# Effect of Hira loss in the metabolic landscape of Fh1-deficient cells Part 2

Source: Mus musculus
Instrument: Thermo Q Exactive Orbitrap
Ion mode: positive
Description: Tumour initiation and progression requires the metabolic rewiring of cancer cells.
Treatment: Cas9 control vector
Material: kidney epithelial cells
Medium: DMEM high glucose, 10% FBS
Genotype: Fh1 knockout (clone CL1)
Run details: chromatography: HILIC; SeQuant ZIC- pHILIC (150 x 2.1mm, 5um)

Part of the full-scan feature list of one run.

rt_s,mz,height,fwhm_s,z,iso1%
277,118.121,2.4e5,15,-,-
277,87.093,1.8e5,15,-,-
277,371.217,1.7e5,16,-,-
277,459.106,1.5e5,10,-,-
279,343.189,8.0e5,23,-,-
279,514.312,7.2e5,52,-,-
279,288.192,3.9e5,18,-,-
279,132.120,3.7e5,14,-,-
279,86.099,3.4e5,14,-,-
279,261.121,3.3e5,66,-,-
279,320.181,2.2e5,15,-,-
279,359.217,1.5e5,14,-,-
279,132.077,1.5e5,9,-,-
280,132.061,5.7e5,9,-,-
280,460.099,4.9e5,50,1,14
280,176.139,2.7e5,16,-,-
280,387.153,2.3e5,6,-,-
280,132.132,1.6e5,13,-,-
280,288.225,1.5e5,9,-,-
281,193.095,9.4e5,40,-,-
281,132.110,5.4e5,15,-,-
281,98.984,5.3e5,15,-,-
281,164.092,4.2e5,19,-,-
281,154.086,1.4e5,14,-,-
281,530.142,1.3e5,20,-,-
283,82.053,3.7e5,115,-,-
283,172.060,3.0e5,24,-,-
283,268.104,1.3e5,6,-,-
283,82.065,1.3e5,16,-,-
283,101.107,1.2e5,32,-,-
283,245.059,1.1e5,6,-,-
283,158.117,1.1e5,32,-,-
283,95.024,1.1e5,14,-,-
284,132.087,5.9e5,8,-,-
284,136.112,1.6e5,16,-,-
285,102.055,8.9e5,8,-,-
285,137.046,6.8e5,15,-,-
285,88.076,5.4e5,13,-,-
285,307.044,1.4e5,6,-,-
285,565.123,1.3e5,24,-,-
285,73.065,1.2e5,16,-,-
285,129.066,1.2e5,22,-,-
285,212.072,1.1e5,28,-,-
286,291.070,5.0e5,16,-,-
286,227.114,2.5e5,29,-,-
286,132.062,1.9e5,8,-,-
286,192.024,1.4e5,20,-,-
286,438.379,1.4e5,8,-,-
288,194.048,6.1e5,23,-,-
288,248.149,2.7e5,19,-,-
288,505.221,2.7e5,14,-,-
288,422.184,2.2e5,24,-,-
288,502.157,1.3e5,8,-,-
288,135.035,1.2e5,18,-,-
289,102.128,1.1e6,15,-,-
289,123.055,8.4e5,48,-,-
289,269.088,2.7e5,15,-,-
289,176.037,2.5e5,24,-,-
290,150.108,4.6e5,8,-,-
290,150.048,3.2e5,13,-,-
290,133.026,2.5e5,13,-,-
290,100.112,1.7e5,10,-,-
290,212.180,1.6e5,24,-,-
290,74.024,1.5e5,9,-,-
290,133.108,1.4e5,5,-,-
290,212.078,1.3e5,9,-,-
290,391.189,1.3e5,16,-,-
290,202.180,1.2e5,13,-,-
290,432.201,1.2e5,29,-,-
291,133.026,3.7e5,13,-,-
291,150.077,3.3e5,10,-,-
291,150.074,3.1e5,15,-,-
291,215.094,3.1e5,105,-,-
291,235.154,2.3e5,20,-,-
291,410.184,1.9e5,8,-,-
291,340.122,1.6e5,7,-,-
291,133.073,1.5e5,11,-,-
291,133.015,1.5e5,6,-,-
291,403.112,1.4e5,13,-,-
291,439.211,1.4e5,10,-,-
291,147.076,1.3e5,8,-,-
293,146.027,6.4e5,34,-,-
293,150.051,5.9e5,14,-,-
293,98.984,5.1e5,14,-,-
293,150.070,2.6e5,14,-,-
293,87.026,2.3e5,15,-,-
293,99.055,1.9e5,13,-,-
293,363.141,1.5e5,14,-,-
294,166.053,3.5e5,23,-,-
294,120.048,2.0e5,19,-,-
294,421.200,1.9e5,15,-,-
294,188.035,1.8e5,9,-,-
294,115.021,1.5e5,13,-,-
294,245.149,1.2e5,10,-,-
295,134.031,5.1e5,16,-,-
295,191.085,4.7e5,19,-,-
295,447.159,3.1e5,45,-,-
295,227.064,2.7e5,24,-,-
295,143.081,1.6e5,28,-,-
295,521.335,1.4e5,35,-,-
